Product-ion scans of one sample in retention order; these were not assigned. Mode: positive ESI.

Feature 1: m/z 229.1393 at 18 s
Big peaks (25-100%)	142.0628, 229.1385
Mid-size peaks (5-25%)	70.0320, 96.0511, 114.0281, 116.0440, 124.0498, 143.0663, 150.0329
Small peaks (0-5%)	84.0492, 98.9471, 114.0638, 135.0196, 147.0179

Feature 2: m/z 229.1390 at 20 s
Big peaks (25-100%)	142.0632, 229.1391
Mid-size peaks (5-25%)	70.0325, 91.0246, 114.0280, 147.0207, 150.0332
Small peaks (0-5%)	84.0507, 96.0519, 112.0239, 114.0643, 124.0502, 126.0306, 143.0656

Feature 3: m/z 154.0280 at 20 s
Big peaks (25-100%)	80.0185, 108.0172, 136.0152, 154.0267
Mid-size peaks (5-25%)	65.0055, 90.0042, 106.0005, 109.0240, 118.0025, 124.0130
Small peaks (0-5%)	62.9906, 81.0021, 107.0086, 110.0345

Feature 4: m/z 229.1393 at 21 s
Big peaks (25-100%)	142.0635, 229.1394
Mid-size peaks (5-25%)	70.0324, 96.0522, 114.0277, 114.0650, 124.0512, 143.0663
Small peaks (0-5%)	91.0250, 135.0200, 151.0167, 167.0497, 170.0605, 175.0172

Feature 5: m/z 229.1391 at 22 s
Big peaks (25-100%)	142.0629, 229.1395
Mid-size peaks (5-25%)	70.0322, 96.0523, 114.0285, 114.0655
Small peaks (0-5%)	84.0499, 91.0238, 116.0431, 124.0499, 143.0665, 170.0636

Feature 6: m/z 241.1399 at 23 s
Big peaks (25-100%)	241.1400
Mid-size peaks (5-25%)	84.0504, 196.0792
Small peaks (0-5%)	98.0683, 126.0307, 128.0830, 144.0783, 152.0104, 161.0774, 168.0816, 177.0461, 197.0818, 198.0989, 213.1435

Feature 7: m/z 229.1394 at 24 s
Big peaks (25-100%)	142.0631, 229.1396
Mid-size peaks (5-25%)	70.0319, 96.0526, 114.0286, 143.0672
Small peaks (0-5%)	98.0310, 114.0664, 116.0442, 124.0534, 132.0774, 170.0605

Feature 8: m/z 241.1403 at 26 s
Big peaks (25-100%)	241.1400
Mid-size peaks (5-25%)	196.0790
Small peaks (0-5%)	83.0180, 84.0495, 98.0678, 128.0824, 144.0802, 161.0279, 168.0816, 181.0401, 197.0785, 225.0003

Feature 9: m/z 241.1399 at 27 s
Big peaks (25-100%)	241.1392
Mid-size peaks (5-25%)	84.0499, 196.0789
Small peaks (0-5%)	81.0380, 126.0664, 128.0824, 136.9633, 144.0786, 152.0134, 168.0822, 174.9728, 197.0831, 213.1401, 225.9785

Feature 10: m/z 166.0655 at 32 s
Big peaks (25-100%)	103.0262, 120.0550
Mid-size peaks (5-25%)	91.0254, 93.0405, 104.0285, 121.0583
Small peaks (0-5%)	77.0072, 79.0223, 84.9295, 95.0197, 105.0183, 119.0471

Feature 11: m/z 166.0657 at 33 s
Big peaks (25-100%)	103.0265, 120.0549
Mid-size peaks (5-25%)	77.0071, 79.0230, 91.0250, 93.0406, 104.0293, 121.0583
Small peaks (0-5%)	84.9296, 95.0197, 102.0183, 118.0383, 119.0484

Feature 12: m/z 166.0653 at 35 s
Big peaks (25-100%)	103.0262, 120.0549
Mid-size peaks (5-25%)	77.0068, 84.9293, 91.0241, 93.0410, 121.0584
Small peaks (0-5%)	79.0228, 95.0202, 104.0300, 105.0155

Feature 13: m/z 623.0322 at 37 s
Big peaks (25-100%)	477.9854, 540.0043, 558.0143, 623.0320
Mid-size peaks (5-25%)	289.9314, 331.9444, 351.9512, 393.9643, 413.9715, 415.9676, 455.9836, 457.9806, 475.9893, 541.0062

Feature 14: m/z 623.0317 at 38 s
Big peaks (25-100%)	477.9856, 540.0046, 558.0151, 623.0313
Mid-size peaks (5-25%)	289.9321, 331.9443, 351.9518, 393.9636, 413.9716, 415.9665, 455.9827, 457.9785, 475.9899, 541.0049

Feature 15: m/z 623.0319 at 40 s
Big peaks (25-100%)	477.9861, 540.0044, 558.0149, 623.0316
Mid-size peaks (5-25%)	289.9314, 331.9447, 351.9511, 393.9648, 413.9720, 415.9660, 455.9831, 457.9786, 475.9896, 541.0062

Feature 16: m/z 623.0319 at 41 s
Big peaks (25-100%)	477.9859, 540.0045, 558.0154, 623.0317
Mid-size peaks (5-25%)	289.9323, 331.9447, 351.9525, 393.9650, 413.9709, 415.9678, 455.9832, 457.9792, 475.9901, 541.0062

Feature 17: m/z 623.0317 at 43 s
Big peaks (25-100%)	477.9857, 540.0045, 558.0156, 623.0320
Mid-size peaks (5-25%)	289.9326, 331.9443, 351.9516, 393.9640, 413.9707, 415.9676, 455.9831, 457.9788, 475.9895, 541.0070

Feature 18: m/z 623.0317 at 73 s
Big peaks (25-100%)	477.9856, 540.0045, 558.0150, 623.0316
Mid-size peaks (5-25%)	289.9324, 331.9454, 351.9510, 393.9648, 413.9702, 415.9672, 455.9832, 457.9800, 475.9897, 541.0076

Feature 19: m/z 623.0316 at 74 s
Big peaks (25-100%)	477.9855, 540.0042, 558.0162, 623.0312
Mid-size peaks (5-25%)	289.9319, 331.9447, 351.9525, 393.9640, 413.9711, 415.9667, 455.9836, 457.9809, 475.9910, 541.0064

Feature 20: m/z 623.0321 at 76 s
Big peaks (25-100%)	477.9854, 540.0035, 558.0154, 623.0314
Mid-size peaks (5-25%)	289.9323, 331.9447, 351.9511, 393.9650, 413.9709, 415.9661, 455.9839, 457.9793, 475.9900, 541.0065

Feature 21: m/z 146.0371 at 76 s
Big peaks (25-100%)	146.0371
Mid-size peaks (5-25%)	91.0242, 95.0213, 117.0307, 118.0369, 128.0242
Small peaks (0-5%)	77.0068

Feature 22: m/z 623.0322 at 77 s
Big peaks (25-100%)	477.9856, 540.0041, 558.0150, 623.0314
Mid-size peaks (5-25%)	289.9313, 331.9445, 351.9514, 393.9645, 413.9720, 415.9669, 455.9829, 457.9809, 475.9899, 541.0070

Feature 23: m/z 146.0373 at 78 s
Big peaks (25-100%)	146.0378
Mid-size peaks (5-25%)	91.0236, 117.0309, 128.0255
Small peaks (0-5%)	77.0075, 95.0200, 104.0216, 118.0366

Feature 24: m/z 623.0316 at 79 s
Big peaks (25-100%)	477.9856, 540.0039, 558.0153, 623.0312
Mid-size peaks (5-25%)	289.9309, 331.9438, 351.9514, 353.9472, 393.9641, 413.9713, 415.9677, 455.9832, 475.9908, 541.0073

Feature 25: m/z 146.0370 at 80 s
Big peaks (25-100%)	146.0376
Mid-size peaks (5-25%)	91.0251, 104.0228, 117.0304, 118.0391, 128.0237
Small peaks (0-5%)	84.9296, 105.0180

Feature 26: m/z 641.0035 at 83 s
Big peaks (25-100%)	602.0202, 603.0270

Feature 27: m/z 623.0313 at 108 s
Big peaks (25-100%)	477.9860, 540.0040, 558.0149, 623.0323
Mid-size peaks (5-25%)	289.9323, 331.9444, 351.9515, 393.9640, 413.9719, 415.9667, 455.9834, 457.9794, 475.9897, 541.0071

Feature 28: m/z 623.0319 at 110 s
Big peaks (25-100%)	477.9854, 540.0040, 558.0151, 623.0321
Mid-size peaks (5-25%)	289.9324, 331.9447, 351.9525, 393.9638, 413.9710, 415.9658, 455.9830, 457.9807, 475.9900, 541.0083

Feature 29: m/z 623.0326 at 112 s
Big peaks (25-100%)	477.9865, 540.0046, 558.0153, 623.0327
Mid-size peaks (5-25%)	289.9323, 331.9452, 351.9526, 393.9651, 413.9708, 415.9675, 455.9837, 457.9808, 475.9915, 541.0076

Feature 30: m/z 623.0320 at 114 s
Big peaks (25-100%)	477.9862, 540.0035, 558.0154, 623.0315
Mid-size peaks (5-25%)	331.9447, 351.9520, 393.9644, 413.9720, 415.9665, 455.9834, 457.9779, 475.9886, 541.0061
Small peaks (0-5%)	289.9327

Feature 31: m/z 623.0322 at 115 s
Big peaks (25-100%)	477.9860, 540.0048, 558.0157, 623.0321
Mid-size peaks (5-25%)	289.9317, 331.9453, 351.9515, 393.9644, 413.9719, 415.9675, 455.9835, 457.9782, 475.9900, 541.0075

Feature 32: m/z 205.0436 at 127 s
Big peaks (25-100%)	147.0326, 205.0435
Mid-size peaks (5-25%)	120.0183, 129.0190, 132.0206, 148.0166, 148.0364
Small peaks (0-5%)	92.0203, 130.0033, 161.0495

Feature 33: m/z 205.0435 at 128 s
Big peaks (25-100%)	147.0326, 205.0427
Mid-size peaks (5-25%)	92.0195, 120.0177, 130.0041, 132.0196, 148.0179
Small peaks (0-5%)	104.0228, 129.0203, 187.0311

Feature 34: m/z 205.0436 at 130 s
Big peaks (25-100%)	147.0327
Mid-size peaks (5-25%)	120.0164, 129.0197, 132.0188, 148.0175, 205.0431
Small peaks (0-5%)	92.0205, 104.0218, 130.0062, 131.0355, 161.0517

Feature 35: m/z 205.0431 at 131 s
Big peaks (25-100%)	147.0327, 205.0447
Mid-size peaks (5-25%)	120.0186, 129.0189, 130.0025, 132.0191, 148.0164
Small peaks (0-5%)	92.0204, 131.0359

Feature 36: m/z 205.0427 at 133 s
Big peaks (25-100%)	147.0334, 205.0435
Mid-size peaks (5-25%)	92.0195, 120.0174, 130.0049, 132.0192, 148.0168, 148.0371, 159.0345
Small peaks (0-5%)	129.0204

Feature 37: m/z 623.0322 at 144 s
Big peaks (25-100%)	477.9855, 540.0048, 558.0164, 623.0319
Mid-size peaks (5-25%)	289.9306, 331.9453, 351.9505, 393.9648, 413.9709, 415.9677, 455.9833, 457.9789, 475.9898, 541.0076

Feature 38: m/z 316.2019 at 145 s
Big peaks (25-100%)	102.0634, 123.0913, 316.2004
Mid-size peaks (5-25%)	81.0390, 84.0504, 115.0123, 128.0825
Small peaks (0-5%)	105.0424, 185.0333

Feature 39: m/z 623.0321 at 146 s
Big peaks (25-100%)	477.9856, 540.0041, 558.0156, 623.0320
Mid-size peaks (5-25%)	289.9327, 331.9445, 351.9513, 393.9632, 413.9703, 415.9667, 455.9837, 457.9776, 475.9899, 541.0070

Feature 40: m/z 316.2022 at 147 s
Big peaks (25-100%)	102.0637, 123.0909, 316.2009
Mid-size peaks (5-25%)	81.0398, 115.0122, 128.0830
Small peaks (0-5%)	86.0664, 95.0572, 103.0642, 105.0420, 124.0947, 151.0196, 300.0763

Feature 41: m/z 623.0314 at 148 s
Big peaks (25-100%)	477.9855, 540.0040, 558.0153, 623.0322
Mid-size peaks (5-25%)	289.9324, 331.9453, 351.9517, 393.9633, 413.9719, 415.9660, 455.9837, 475.9894, 541.0054
Small peaks (0-5%)	457.9776

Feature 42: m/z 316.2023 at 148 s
Big peaks (25-100%)	102.0632, 123.0926
Mid-size peaks (5-25%)	81.0407, 84.0497, 103.0677, 115.0122, 128.0813, 316.1991
Small peaks (0-5%)	124.0953, 181.0299

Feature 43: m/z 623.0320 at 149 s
Big peaks (25-100%)	477.9860, 540.0040, 558.0153, 623.0322
Mid-size peaks (5-25%)	289.9328, 331.9443, 351.9510, 393.9642, 413.9711, 415.9673, 455.9834, 457.9792, 475.9898, 541.0077

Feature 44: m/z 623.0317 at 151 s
Big peaks (25-100%)	477.9853, 540.0050, 558.0156, 623.0319
Mid-size peaks (5-25%)	289.9321, 331.9441, 351.9528, 393.9639, 413.9714, 415.9688, 455.9836, 457.9806, 475.9906, 541.0076

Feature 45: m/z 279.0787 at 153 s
Big peaks (25-100%)	108.0171, 124.0615, 155.9897, 204.0257
Mid-size peaks (5-25%)	84.9992, 92.0200, 122.0461, 125.0638, 156.9920, 186.0135, 213.0961, 279.0787
Small peaks (0-5%)	157.9860, 223.0751

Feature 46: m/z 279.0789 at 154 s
Big peaks (25-100%)	108.0171, 124.0616, 155.9895, 186.0143, 204.0264
Mid-size peaks (5-25%)	92.0201, 95.0311, 122.0458, 125.0646, 213.0965, 279.0789
Small peaks (0-5%)	109.0208, 110.0337, 214.0987

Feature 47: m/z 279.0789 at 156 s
Big peaks (25-100%)	92.0202, 108.0173, 124.0617, 155.9897, 186.0139, 204.0264
Mid-size peaks (5-25%)	95.0313, 122.0457, 125.0640, 213.0969, 279.0789
Small peaks (0-5%)	109.0206, 110.0331, 205.0288

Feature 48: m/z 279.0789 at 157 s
Big peaks (25-100%)	92.0201, 108.0171, 124.0617, 155.9894, 186.0146, 204.0261
Mid-size peaks (5-25%)	122.0457, 125.0634, 213.0968, 279.0788
Small peaks (0-5%)	95.0312, 110.0325, 125.0465, 205.0295

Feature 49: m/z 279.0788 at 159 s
Big peaks (25-100%)	92.0204, 108.0170, 124.0617, 155.9894, 204.0268
Mid-size peaks (5-25%)	95.0323, 122.0460, 123.0536, 125.0655, 186.0143, 213.0969, 279.0805
Small peaks (0-5%)	120.0561, 206.0213

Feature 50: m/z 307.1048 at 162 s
Big peaks (25-100%)	307.1053
Mid-size peaks (5-25%)	93.0407, 105.0422, 107.0590, 109.0753, 127.0862, 137.0696, 147.0214, 149.0706, 155.0838, 159.0966, 167.0879, 242.0288
Small peaks (0-5%)	245.1123

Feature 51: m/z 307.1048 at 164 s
Big peaks (25-100%)	307.1047
Mid-size peaks (5-25%)	91.0242, 105.0398, 109.0261, 120.0516, 149.0730, 153.0212, 168.0117, 169.0173, 180.0454, 214.0312, 242.0287, 261.0514, 270.0270

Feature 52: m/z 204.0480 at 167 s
Big peaks (25-100%)	144.0210, 162.0338
Mid-size peaks (5-25%)	89.0083, 116.0236, 163.0382
Small peaks (0-5%)	117.0265, 134.0350, 145.0258

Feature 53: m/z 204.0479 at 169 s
Big peaks (25-100%)	144.0215, 162.0340
Mid-size peaks (5-25%)	116.0232
Small peaks (0-5%)	89.0085, 134.0350, 163.0388

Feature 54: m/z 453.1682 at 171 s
Big peaks (25-100%)	453.1689
Mid-size peaks (5-25%)	86.0663, 131.0238, 145.0365, 151.0879, 153.0413, 168.0461, 177.0158, 203.0329, 307.1034, 313.0813, 319.0081, 451.1835, 451.2224

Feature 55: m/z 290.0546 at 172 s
Big peaks (25-100%)	153.0199, 170.0399, 198.0368, 254.0310
Mid-size peaks (5-25%)	109.0249, 124.0139, 136.0150, 152.0128, 188.0145, 199.0452, 216.0483, 226.0335, 255.0359, 272.0424

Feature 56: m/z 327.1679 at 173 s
Big peaks (25-100%)	325.1523, 327.1674
Mid-size peaks (5-25%)	95.0201, 107.0589, 109.0391, 125.0344, 135.0224, 136.0238, 147.0232, 189.0754, 263.1191, 307.1397, 309.0265, 309.1620

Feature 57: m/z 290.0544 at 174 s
Big peaks (25-100%)	153.0204, 170.0400, 198.0373, 254.0309
Mid-size peaks (5-25%)	136.0163, 142.0418, 152.0119, 188.0155, 199.0430, 200.0502, 202.0325, 226.0337, 255.0354, 272.0417

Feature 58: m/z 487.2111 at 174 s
Big peaks (25-100%)	487.2111
Mid-size peaks (5-25%)	107.0566, 203.0869, 226.0787, 227.1259, 279.1067, 283.1343, 302.9997, 485.1958, 485.2359
Small peaks (0-5%)	268.1462, 272.0385

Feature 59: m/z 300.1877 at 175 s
Big peaks (25-100%)	256.9950, 275.0062, 284.9911
Mid-size peaks (5-25%)	102.0621, 143.0714, 159.0449, 193.1187, 202.0897, 216.1064, 216.9976, 228.9985, 231.0128, 247.0076, 259.0099

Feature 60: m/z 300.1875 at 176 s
Big peaks (25-100%)	102.0633, 256.9956, 275.0067, 284.9913
Mid-size peaks (5-25%)	123.0911, 143.0715, 201.0011, 202.0879, 212.0742, 216.1071, 228.9971, 231.0127, 247.0078, 259.0079

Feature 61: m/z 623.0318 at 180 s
Big peaks (25-100%)	477.9857, 540.0041, 558.0154, 623.0318
Mid-size peaks (5-25%)	289.9336, 331.9450, 351.9521, 393.9640, 413.9710, 415.9670, 455.9829, 457.9805, 475.9908, 541.0059

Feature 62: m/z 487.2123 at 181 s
Big peaks (25-100%)	487.2129
Mid-size peaks (5-25%)	335.0849
Small peaks (0-5%)	123.0549, 149.0353, 185.1119, 196.0409, 228.0831, 231.1186, 242.0489, 290.0491, 336.0844, 355.1627, 484.1450, 485.2375

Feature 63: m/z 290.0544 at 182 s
Big peaks (25-100%)	153.0201, 216.0491, 226.0344, 227.0404, 244.0460, 254.0313, 290.0543
Mid-size peaks (5-25%)	121.0027, 124.0143, 152.0116, 164.0137, 228.0493, 245.0528, 272.0426

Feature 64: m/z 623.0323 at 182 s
Big peaks (25-100%)	477.9861, 540.0043, 558.0164, 623.0325
Mid-size peaks (5-25%)	289.9319, 331.9450, 351.9515, 393.9640, 413.9712, 415.9656, 455.9826, 457.9789, 475.9895, 541.0068

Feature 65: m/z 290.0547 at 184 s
Big peaks (25-100%)	153.0198, 216.0495, 226.0340, 227.0399, 244.0459, 254.0307, 290.0540
Mid-size peaks (5-25%)	121.0023, 124.0138, 137.0231, 152.0125, 164.0139, 228.0492, 272.0428

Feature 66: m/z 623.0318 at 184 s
Big peaks (25-100%)	477.9856, 540.0044, 558.0150, 623.0320
Mid-size peaks (5-25%)	289.9315, 331.9454, 351.9512, 393.9637, 413.9709, 415.9678, 455.9818, 457.9797, 475.9902, 541.0063

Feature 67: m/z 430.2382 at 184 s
Big peaks (25-100%)	159.0436, 216.1068
Mid-size peaks (5-25%)	99.0157, 102.0637, 115.0130, 123.0921, 217.1107, 242.1241, 430.2390
Small peaks (0-5%)	81.0382, 84.0501, 160.0466, 176.0716

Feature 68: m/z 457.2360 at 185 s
Big peaks (25-100%)	161.0390, 277.1642, 455.2223, 457.2389
Mid-size peaks (5-25%)	133.0402, 203.0343, 262.0593, 278.1717, 279.1838, 280.0650, 287.0427, 298.0794, 385.1782, 396.0879

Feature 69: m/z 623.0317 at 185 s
Big peaks (25-100%)	477.9859, 540.0042, 558.0153, 623.0317
Mid-size peaks (5-25%)	289.9328, 331.9449, 351.9519, 393.9643, 413.9709, 415.9668, 455.9819, 475.9904, 541.0074
Small peaks (0-5%)	457.9766

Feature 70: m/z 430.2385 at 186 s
Big peaks (25-100%)	159.0448, 216.1062
Mid-size peaks (5-25%)	102.0625, 115.0130, 123.0904, 202.0331, 217.1087, 242.1245, 430.2372
Small peaks (0-5%)	81.0379, 95.0561, 99.0162, 160.0486, 238.0545

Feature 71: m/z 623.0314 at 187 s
Big peaks (25-100%)	477.9852, 540.0040, 558.0145, 623.0312
Mid-size peaks (5-25%)	289.9322, 331.9438, 351.9521, 393.9644, 413.9705, 415.9672, 455.9834, 457.9777, 475.9909, 541.0055

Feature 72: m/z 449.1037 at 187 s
Big peaks (25-100%)	303.0391
Mid-size peaks (5-25%)	84.9975, 287.0436, 288.0471, 304.0428

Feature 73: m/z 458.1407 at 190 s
Big peaks (25-100%)	161.0384, 248.0395, 262.0586, 298.0808, 458.1407
Mid-size peaks (5-25%)	133.0410, 162.0410, 179.0515, 280.0693, 301.0573, 412.1275, 440.1316, 455.2222, 456.2606

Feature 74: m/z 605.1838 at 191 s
Big peaks (25-100%)	347.0860, 605.1826
Mid-size peaks (5-25%)	173.0012, 261.0603, 281.0638, 293.1595, 295.1779, 329.0770, 333.1225, 348.0883, 497.1244
Small peaks (0-5%)	161.0410, 295.1372, 335.0620

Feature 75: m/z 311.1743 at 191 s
Big peaks (25-100%)	311.1737
Mid-size peaks (5-25%)	81.0413, 93.0409, 121.0404, 147.0945, 149.0713, 159.0961, 187.0977, 193.0658, 205.1051, 215.0884, 233.1002, 251.1145, 309.1581

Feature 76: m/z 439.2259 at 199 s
Big peaks (25-100%)	439.2246
Mid-size peaks (5-25%)	277.1607, 369.1810, 437.2086, 437.2486
Small peaks (0-5%)	95.0566, 155.0115, 173.1128, 180.0484, 203.0367, 222.0979, 259.1499, 261.1709, 436.2504

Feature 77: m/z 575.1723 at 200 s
Big peaks (25-100%)	575.1732
Mid-size peaks (5-25%)	173.0003, 281.0673, 317.0739
Small peaks (0-5%)	229.0521, 271.0691, 280.0527, 282.0688, 318.0782, 443.1233, 467.1100, 572.0252, 573.1639, 573.2753

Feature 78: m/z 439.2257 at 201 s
Big peaks (25-100%)	439.2256
Mid-size peaks (5-25%)	369.1817
Small peaks (0-5%)	127.0112, 154.0629, 203.0358, 208.0809, 259.1520, 260.1648, 277.1660, 278.1729, 286.0244, 370.1871, 419.2048, 437.2421

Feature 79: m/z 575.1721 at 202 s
Big peaks (25-100%)	317.0740, 575.1738
Mid-size peaks (5-25%)	173.0012, 192.0484, 193.0551, 281.0662, 318.0741, 531.1689, 559.2875, 573.1554, 573.2606
Small peaks (0-5%)	145.0763, 285.0724, 572.0347

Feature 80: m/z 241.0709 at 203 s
Big peaks (25-100%)	136.9993
Mid-size peaks (5-25%)	91.0247, 103.0260, 131.0259, 138.0025, 195.0629, 241.0726
Small peaks (0-5%)	105.0406, 135.0203, 152.0379, 165.0497, 166.0575, 167.0664, 177.0516

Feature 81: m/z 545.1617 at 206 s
Big peaks (25-100%)	317.0748, 545.1614
Mid-size peaks (5-25%)	189.1089, 203.0900, 259.1217, 543.2459, 543.3040
Small peaks (0-5%)	173.1144, 233.1384, 263.1142, 318.0771, 413.1190, 483.2699, 542.3184

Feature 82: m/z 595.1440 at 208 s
Big peaks (25-100%)	147.0214, 287.0437
Mid-size peaks (5-25%)	119.0235, 148.0248, 288.0474, 291.0746
Small peaks (0-5%)	165.0340

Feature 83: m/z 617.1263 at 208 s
Big peaks (25-100%)	331.0699, 477.9845, 540.0031, 617.1262
Mid-size peaks (5-25%)	147.0217, 308.0184, 309.0246, 331.9444, 393.9628, 413.9714, 415.9668, 455.9836, 475.9884, 558.0176

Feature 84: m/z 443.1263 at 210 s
Big peaks (25-100%)	173.0009, 281.0646, 443.1263
Mid-size peaks (5-25%)	91.0253, 147.0206, 174.0036, 190.0038, 191.0110, 282.0686, 283.0841, 441.2316
Small peaks (0-5%)	105.0420, 179.0127, 185.0261

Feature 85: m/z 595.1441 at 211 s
Big peaks (25-100%)	147.0215, 287.0432
Mid-size peaks (5-25%)	119.0234, 148.0248, 288.0466
Small peaks (0-5%)	165.0338, 291.0751

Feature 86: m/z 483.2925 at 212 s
Big peaks (25-100%)	285.2095, 303.2211
Mid-size peaks (5-25%)	105.0422, 123.0910, 135.0573, 135.0941, 147.0563, 149.0723, 159.0956, 173.1133, 175.0910, 286.2116, 465.2810, 481.2660

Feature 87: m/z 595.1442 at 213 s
Big peaks (25-100%)	147.0218, 287.0434
Mid-size peaks (5-25%)	119.0232, 148.0245, 288.0466, 291.0743
Small peaks (0-5%)	593.3286

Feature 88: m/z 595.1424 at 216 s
Big peaks (25-100%)	147.0209, 287.0435, 593.3290
Mid-size peaks (5-25%)	192.0839, 202.0706, 220.0818, 307.1088, 309.0861, 355.1063, 384.1358, 555.2865, 592.2639, 592.3262, 593.2879

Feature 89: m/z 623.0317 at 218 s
Big peaks (25-100%)	477.9852, 540.0045, 558.0147, 623.0320
Mid-size peaks (5-25%)	289.9322, 331.9444, 351.9514, 353.9484, 393.9637, 413.9712, 415.9677, 455.9842, 475.9896, 541.0061

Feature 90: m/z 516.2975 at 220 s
Big peaks (25-100%)	125.9963, 208.0460, 337.2434, 462.2628
Mid-size peaks (5-25%)	147.0931, 157.0796, 159.0943, 171.0953, 173.1123, 199.1286, 203.1273, 213.1470, 463.2692, 513.3068

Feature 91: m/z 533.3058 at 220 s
Big peaks (25-100%)	187.1311, 287.0429, 513.2804, 531.2987, 533.3043
Mid-size peaks (5-25%)	96.9986, 145.0774, 173.1116, 203.1240, 469.2892, 485.2877, 514.2851, 515.2900, 530.3171

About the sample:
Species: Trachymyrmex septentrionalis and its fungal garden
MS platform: impact HD
This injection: latitude and longitude as deposited: 35.86 N, 78.76 W; material: fungus garden; extract: dichloromethane:methanol 2:1
Project: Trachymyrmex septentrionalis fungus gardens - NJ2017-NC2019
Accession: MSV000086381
